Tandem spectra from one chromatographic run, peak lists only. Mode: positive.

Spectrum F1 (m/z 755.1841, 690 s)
strong [>30%]: 755.1844
weak [<10%]: 117.0966 / 175.1370 / 351.2282 / 366.2345 / 380.2503 / 389.2519 / 395.2546 / 409.2702 / 419.2634 / 424.2748 / 438.2885 / 447.2960 / 453.2961 / 453.7961 / 467.3118 / 477.3048 / 482.3170 / 496.3301 / 505.3396 / 511.3377 / 511.8401 / 525.3528 / 535.3459 / 540.3593 / 563.3787 / 569.3784 / 593.3887 / 598.4018 / 651.4326 / 679.4578 / 706.1493 / 706.4855 / 706.8196 / 709.4730 / 737.5015

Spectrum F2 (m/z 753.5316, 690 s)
strong [>30%]: 117.0965 / 157.1270 / 175.1380 / 186.1292 / 389.2544 / 395.2545 / 409.2697 / 419.2641 / 424.2733 / 438.2912 / 447.2941 / 453.2950 / 467.3125 / 467.8126 / 477.3055 / 482.3181 / 482.8190 / 496.3322 / 505.3348 / 511.3392 / 511.8384 / 525.3511 / 535.3478 / 540.3557 / 554.3744 / 563.3788 / 593.3855 / 621.4186 / 651.4322 / 679.4620 / 706.1509 / 706.4883 / 706.8184 / 707.1577 / 709.4714 / 737.5028

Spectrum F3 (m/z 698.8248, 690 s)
strong [>30%]: 117.0960 / 157.1088 / 157.1270 / 175.1373 / 233.1789 / 380.2492 / 389.2521 / 409.2692 / 438.2920 / 438.7920 / 447.2949 / 467.3122 / 496.3300 / 505.3362 / 525.3519 / 554.3746 / 563.3771 / 621.4185 / 679.4594
medium [10-30%]: 87.0499 / 99.0861 / 108.0916 / 115.0812 / 186.1278 / 215.1490 / 313.2029 / 331.2132 / 351.2294 / 371.2421 / 409.7715 / 448.2968 / 467.8143 / 496.8335 / 506.3397 / 525.8527 / 680.4636

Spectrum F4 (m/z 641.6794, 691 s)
strong [>30%]: 641.6797
weak [<10%]: 175.1385 / 349.1853 / 373.2410 / 380.2517 / 395.2554 / 409.2677 / 410.2589 / 438.2941 / 447.2895 / 460.3009 / 467.3105 / 467.8082 / 476.3041 / 489.3257 / 496.3304 / 504.3312 / 505.3228 / 518.3421 / 525.3516 / 534.3397 / 554.3749 / 554.8791 / 563.3777 / 576.3851 / 581.3553 / 584.3865 / 592.3917 / 612.4109 / 621.4138 / 639.3967

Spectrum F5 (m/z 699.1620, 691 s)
strong [>30%]: 117.0966 / 175.1379 / 233.1801 / 380.2503 / 389.2560 / 409.2720 / 438.2923 / 438.7926 / 447.2969 / 467.3146 / 496.3339 / 505.3380 / 525.3557 / 554.3768 / 563.3802 / 621.4204 / 679.4639
medium [10-30%]: 87.0506 / 99.0867 / 115.0818 / 157.1096 / 157.1279 / 186.1303 / 313.2037 / 331.2139 / 351.2298 / 371.2440 / 409.7737 / 429.2875 / 467.8159 / 496.8350 / 525.8580 / 564.3839 / 583.3984 / 622.4251 / 680.4664

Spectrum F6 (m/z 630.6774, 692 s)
strong [>30%]: 630.6774
weak [<10%]: 133.0924 / 175.1375 / 226.9579 / 375.2373 / 389.2539 / 391.2323 / 402.2646 / 409.2709 / 435.2576 / 438.2989 / 447.2839 / 460.3058 / 461.3046 / 467.3141 / 475.3104 / 483.3093 / 490.3161 / 496.3380 / 497.3293 / 505.3381 / 511.3378 / 512.3319 / 525.3575 / 541.3561 / 554.3787 / 563.3737 / 584.3757 / 606.3993 / 621.4283

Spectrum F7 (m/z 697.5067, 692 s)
strong [>30%]: 117.0970 / 175.1383 / 186.1298 / 233.1803 / 313.2042 / 351.2321 / 380.2509 / 389.2553 / 409.2690 / 409.7752 / 438.2925 / 438.7942 / 447.2969 / 467.3130 / 467.8159 / 496.3344 / 496.8361 / 505.3379 / 525.3540 / 554.3778 / 563.3755 / 621.4225 / 677.9548 / 679.4619
medium [10-30%]: 99.0869 / 115.0814 / 157.1266 / 331.2150 / 371.2435 / 380.7534 / 525.8578 / 583.3945 / 612.4184 / 678.2074 / 678.4567 / 695.4833

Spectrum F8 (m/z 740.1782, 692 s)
strong [>30%]: 740.1769
medium [10-30%]: 721.1617
weak [<10%]: 115.0817 / 117.0979 / 157.1263 / 175.1371 / 233.1810 / 375.2390 / 389.2556 / 402.2611 / 409.2695 / 431.2838 / 433.2813 / 438.2949 / 447.2975 / 460.3057 / 467.3136 / 489.3259 / 491.3208 / 496.3342 / 505.3402 / 518.3447 / 518.8485 / 525.3519 / 547.3661 / 563.3796 / 576.3928 / 607.4046 / 621.4247 / 665.4515 / 679.4641 / 720.8315 / 721.4973 / 721.8345 / 723.4922 / 737.5027

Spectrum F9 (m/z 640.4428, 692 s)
strong [>30%]: 186.1302 / 349.1931 / 360.2135 / 389.2465 / 402.7655 / 407.2266 / 409.7723 / 425.7708 / 431.2882 / 438.2891 / 438.7956 / 447.2849 / 453.2940 / 467.3130 / 467.8133 / 476.3073 / 496.3320 / 505.3345 / 518.3488 / 525.3518 / 525.8615 / 534.3436 / 541.3622 / 547.3777 / 554.3721 / 563.3730 / 592.3890 / 621.4274

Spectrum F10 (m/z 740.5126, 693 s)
strong [>30%]: 740.5109
weak [<10%]: 99.0863 / 117.0965 / 157.1281 / 175.1390 / 373.2436 / 375.2387 / 380.2493 / 389.2545 / 402.2616 / 409.2716 / 431.2823 / 433.2831 / 438.2923 / 447.2949 / 460.3037 / 467.3134 / 467.8141 / 489.3284 / 489.8302 / 491.3218 / 496.3326 / 505.3387 / 518.3478 / 525.3568 / 547.3684 / 554.3735 / 563.3798 / 621.4202 / 665.4481 / 679.4633 / 720.8257 / 721.1602 / 721.5039 / 723.4857 / 737.5008

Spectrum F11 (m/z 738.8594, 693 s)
strong [>30%]: 117.0959 / 157.1282 / 175.1382 / 186.1279 / 375.2387 / 380.2489 / 402.2615 / 409.2711 / 431.2829 / 433.2804 / 438.2907 / 447.2945 / 460.3027 / 467.3106 / 489.3246 / 489.8271 / 491.3205 / 496.3326 / 505.3389 / 518.3462 / 525.3540 / 547.3644 / 554.3744 / 563.3786 / 621.4208 / 665.4490 / 679.4603 / 720.8334 / 721.1649 / 721.5048 / 723.4859 / 735.5016 / 735.8380 / 736.1744 / 736.4984 / 736.7444

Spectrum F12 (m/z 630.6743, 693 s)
strong [>30%]: 630.6747
weak [<10%]: 117.0975 / 158.9692 / 175.1376 / 226.9556 / 313.2027 / 373.2398 / 380.2481 / 402.2561 / 409.2661 / 431.2794 / 433.2785 / 438.2985 / 447.2959 / 460.3061 / 467.3130 / 468.3018 / 489.3225 / 496.3351 / 512.3300 / 525.3543 / 541.3551 / 547.3654 / 554.3770 / 595.3742 / 621.4247

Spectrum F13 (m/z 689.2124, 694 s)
strong [>30%]: 687.1399 / 689.2109
medium [10-30%]: 117.0972 / 686.8052 / 687.4719
weak [<10%]: 87.0499 / 108.0922 / 115.0813 / 144.0829 / 157.1284 / 175.1392 / 177.1189 / 186.1289 / 226.9574 / 233.1768 / 433.2768 / 446.2879 / 447.2931 / 453.2977 / 461.2983 / 467.3113 / 489.3179 / 496.3341 / 505.3345 / 511.3340 / 525.8614 / 540.3541 / 570.3809 / 577.3740 / 583.4003 / 598.3995 / 613.4072 / 621.4169 / 679.4503 / 685.7038 / 686.4597

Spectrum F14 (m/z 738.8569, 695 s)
strong [>30%]: 117.0964 / 157.1257 / 175.1374 / 186.1273 / 373.2395 / 375.2383 / 380.2460 / 389.2520 / 402.2615 / 409.2668 / 431.2800 / 433.2766 / 438.2920 / 447.2925 / 460.3023 / 467.3109 / 489.3235 / 489.8233 / 491.3228 / 496.3311 / 505.3364 / 518.3465 / 525.3539 / 547.3663 / 549.3623 / 563.3752 / 607.4026 / 621.4180 / 665.4438 / 679.4583 / 723.4860 / 735.4988 / 735.8346 / 736.4952 / 736.7399 / 736.9940

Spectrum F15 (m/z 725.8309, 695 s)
strong [>30%]: 706.1501 / 706.4848 / 725.8314
medium [10-30%]: 706.8206 / 707.1537
weak [<10%]: 99.0862 / 117.0962 / 175.1380 / 186.1276 / 233.1796 / 371.2436 / 380.2494 / 389.2524 / 409.2681 / 409.7704 / 438.2901 / 438.7912 / 447.2934 / 467.3088 / 467.8105 / 496.3295 / 496.8336 / 505.3358 / 525.3517 / 525.8541 / 554.3734 / 554.8707 / 563.3772 / 583.3949 / 621.4173 / 679.4581 / 680.4621 / 707.4846 / 722.1642 / 722.4901

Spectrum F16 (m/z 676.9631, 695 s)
strong [>30%]: 117.0961 / 175.1381 / 233.1767 / 389.2479 / 409.2718 / 417.2662 / 424.2736 / 438.7943 / 439.7834 / 447.2909 / 461.2968 / 467.3066 / 468.3109 / 497.3220 / 505.3287 / 511.3326 / 519.3273 / 526.3417 / 533.3496 / 540.3571 / 554.3715 / 555.3638 / 583.3916 / 584.3821 / 606.3990 / 651.4219 / 674.4460 / 674.6958 / 674.9458 / 675.4548 / 676.9615

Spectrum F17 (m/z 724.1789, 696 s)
strong [>30%]: 706.1502 / 706.4849 / 720.8260 / 721.1595 / 721.4936 / 721.8278
medium [10-30%]: 117.0951 / 175.1380 / 380.2491 / 389.2510 / 409.2693 / 438.2903 / 447.2923 / 467.3106 / 496.3329 / 505.3344 / 525.3511 / 563.3758 / 621.4163 / 679.4573 / 706.8183 / 722.1638 / 722.4794
weak [<10%]: 87.0501 / 186.1284 / 233.1769 / 313.2014 / 371.2434 / 409.7697 / 467.8109 / 496.8357 / 525.8546 / 554.3704 / 554.8721 / 707.1519 / 722.2265

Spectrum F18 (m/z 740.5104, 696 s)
strong [>30%]: 740.5101
weak [<10%]: 117.0961 / 157.1272 / 175.1376 / 186.1295 / 373.2430 / 375.2400 / 380.2491 / 389.2534 / 402.2641 / 409.2686 / 409.7726 / 431.2826 / 433.2791 / 438.2920 / 447.2959 / 460.3031 / 460.8026 / 467.3115 / 489.3248 / 489.8268 / 491.3200 / 496.3328 / 505.3369 / 518.3454 / 525.3498 / 547.3651 / 549.3629 / 554.3766 / 563.3818 / 576.3867 / 621.4206 / 665.4454 / 679.4622 / 723.4861 / 737.5031

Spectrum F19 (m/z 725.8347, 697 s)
strong [>30%]: 725.8348
medium [10-30%]: 706.1537 / 706.4875
weak [<10%]: 117.0966 / 157.1250 / 175.1380 / 186.1285 / 233.1788 / 313.2021 / 351.2286 / 371.2446 / 380.2492 / 389.2540 / 409.2717 / 409.7735 / 438.2904 / 438.7944 / 447.2968 / 467.3119 / 467.8128 / 496.3349 / 496.8340 / 505.3380 / 525.3546 / 525.8545 / 554.3746 / 554.8763 / 563.3781 / 583.3956 / 583.8964 / 621.4186 / 622.4239 / 679.4629 / 680.4641 / 706.8232 / 707.1534

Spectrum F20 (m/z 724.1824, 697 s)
strong [>30%]: 117.0963 / 409.2685 / 438.2916 / 447.2947 / 467.3120 / 496.3323 / 505.3365 / 563.3769 / 621.4208 / 679.4614 / 706.1537 / 706.4852 / 720.8272 / 721.1620 / 721.4969 / 721.8294
medium [10-30%]: 157.1264 / 175.1377 / 186.1285 / 233.1772 / 313.2021 / 371.2443 / 380.2487 / 389.2539 / 409.7689 / 438.7915 / 467.8145 / 496.8362 / 525.3513 / 525.8567 / 554.3719 / 583.3955 / 680.4642 / 706.8240 / 722.1689 / 722.2314

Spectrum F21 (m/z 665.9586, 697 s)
strong [>30%]: 117.0959 / 158.9702 / 226.9563 / 453.2975 / 533.3583 / 554.3746 / 663.4426 / 663.6966 / 663.9363 / 665.9565
medium [10-30%]: 89.0670 / 388.2432 / 409.2655 / 410.2583 / 417.2694 / 432.2748 / 438.2892 / 439.2892 / 446.2899 / 460.2999 / 461.2939 / 496.3366 / 496.8344 / 518.3480 / 540.3582 / 548.3600 / 562.3702 / 563.3701 / 577.3735 / 591.3865

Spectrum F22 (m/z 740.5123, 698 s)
strong [>30%]: 740.5119
weak [<10%]: 99.0863 / 117.0969 / 175.1378 / 373.2401 / 375.2378 / 380.2517 / 389.2538 / 402.2619 / 409.2719 / 431.2833 / 431.7863 / 433.2801 / 438.2914 / 438.7934 / 447.2965 / 460.3042 / 460.8072 / 467.3130 / 489.3246 / 489.8276 / 491.3238 / 496.3349 / 505.3358 / 518.3468 / 525.3559 / 547.3655 / 549.3657 / 554.3748 / 563.3777 / 576.3885 / 621.4213 / 665.4456 / 679.4643 / 723.4913 / 737.5040

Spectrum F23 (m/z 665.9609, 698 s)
strong [>30%]: 117.0966 / 226.9562 / 409.2716 / 438.2951 / 447.2900 / 467.3161 / 496.3284 / 663.4459 / 663.9473 / 665.9555
medium [10-30%]: 99.0864 / 366.2368 / 381.2370 / 395.2539 / 417.2620 / 432.2846 / 446.2886 / 461.2983 / 468.3059 / 475.3115 / 496.8348 / 504.3309 / 519.3360 / 525.3566 / 526.3513 / 554.3745 / 555.3705 / 562.3764 / 577.3841 / 591.3987 / 621.4199 / 663.6940

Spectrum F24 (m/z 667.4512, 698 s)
strong [>30%]: 667.4507
weak [<10%]: 99.0857 / 117.0975 / 133.0926 / 226.9576 / 359.2263 / 380.2500 / 409.2728 / 417.2674 / 424.2753 / 431.2840 / 432.2716 / 438.2866 / 439.2834 / 446.2886 / 461.2993 / 467.3129 / 489.3275 / 496.3383 / 504.3318 / 525.3566 / 554.3763 / 570.3838 / 584.3848 / 606.3961

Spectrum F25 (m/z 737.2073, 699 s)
strong [>30%]: 117.0971 / 175.1386 / 186.1291 / 373.2417 / 375.2379 / 380.2510 / 389.2557 / 402.2639 / 409.2718 / 431.2849 / 431.7857 / 433.2824 / 438.2917 / 438.7947 / 447.2951 / 460.3060 / 467.3114 / 467.8152 / 489.3250 / 489.8288 / 491.3223 / 496.3352 / 496.8355 / 505.3383 / 518.3464 / 525.3547 / 547.3683 / 549.3638 / 554.3780 / 563.3796 / 605.4079 / 607.4047 / 621.4230 / 665.4484 / 679.4620 / 723.4890

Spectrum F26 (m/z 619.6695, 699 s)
strong [>30%]: 619.6703
weak [<10%]: 117.0957 / 157.1290 / 226.9594 / 331.2118 / 380.2518 / 389.2562 / 409.2719 / 410.2737 / 432.2769 / 438.2938 / 447.2977 / 461.3002 / 467.3108 / 467.8096 / 490.3220 / 496.3319 / 496.8371 / 518.3651 / 548.3687 / 555.3825 / 573.3591 / 577.3715 / 617.4105 / 617.9079

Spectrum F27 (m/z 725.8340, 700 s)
strong [>30%]: 725.8347
weak [<10%]: 117.0966 / 157.1095 / 175.1374 / 186.1287 / 233.1791 / 313.2031 / 331.2123 / 351.2275 / 371.2442 / 380.2490 / 380.7504 / 389.2531 / 409.2705 / 409.7717 / 438.2914 / 438.7937 / 447.2952 / 467.3104 / 467.8117 / 496.3325 / 496.8349 / 505.3364 / 525.3522 / 525.8553 / 554.3755 / 554.8761 / 563.3787 / 583.3944 / 621.4196 / 622.4216 / 679.4616 / 680.4648 / 706.1553 / 706.4860 / 706.8199

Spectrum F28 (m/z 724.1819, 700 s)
strong [>30%]: 117.0964 / 157.1272 / 175.1375 / 186.1291 / 233.1793 / 380.2505 / 389.2538 / 409.2712 / 409.7719 / 438.2907 / 438.7942 / 447.2946 / 467.3132 / 467.8120 / 496.3337 / 496.8362 / 505.3373 / 525.3523 / 525.8591 / 554.3733 / 563.3777 / 583.3967 / 621.4204 / 679.4620 / 680.4630 / 720.8290 / 721.1617 / 721.4948
medium [10-30%]: 157.1099 / 313.2031 / 351.2274 / 380.7518 / 554.8763 / 622.4227 / 706.1523 / 706.4856

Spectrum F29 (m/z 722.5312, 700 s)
strong [>30%]: 117.0965 / 175.1373 / 186.1301 / 313.2015 / 351.2287 / 371.2421 / 380.2493 / 389.2536 / 409.2691 / 409.7719 / 438.2917 / 438.7930 / 447.2944 / 467.3123 / 467.8128 / 496.3335 / 496.8339 / 505.3351 / 525.3542 / 525.8564 / 554.3742 / 554.8774 / 563.3787 / 583.3958 / 621.4210 / 679.4618
medium [10-30%]: 99.0868 / 157.1096 / 157.1275 / 215.1497 / 331.2124 / 380.7520 / 583.8984 / 612.4160 / 680.4640 / 720.8317

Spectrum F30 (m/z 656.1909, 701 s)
strong [>30%]: 656.1915
weak [<10%]: 133.0914 / 175.1398 / 381.2409 / 403.2527 / 417.2644 / 439.2816 / 446.2869 / 453.2961 / 453.8003 / 468.3061 / 475.3123 / 477.3067 / 482.3144 / 482.8185 / 497.3198 / 497.8289 / 504.3322 / 505.3329 / 511.3454 / 519.3408 / 533.3497 / 533.8629 / 548.3513 / 555.3644 / 562.3732 / 563.3637 / 569.3724 / 576.3826 / 584.3852 / 591.4016 / 606.3985 / 652.4352 / 652.6899 / 652.9334

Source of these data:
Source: Mus musculus
MS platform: impact
Preparation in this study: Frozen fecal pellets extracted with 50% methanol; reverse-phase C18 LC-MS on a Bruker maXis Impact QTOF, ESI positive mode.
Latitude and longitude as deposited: 32.84 N, 117.26 W
Time: day 28 post-infection
Material: feces
Treatment: Trypanosoma cruzi infection (CL+Luc)
Infection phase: post
Health: Chagas disease (infected)
Method: LC-MS C18 positive ESI, maXis Impact
Extract: 50% methanol
Keywords: Chagas, fecal, Trypanosoma cruzi
Accession: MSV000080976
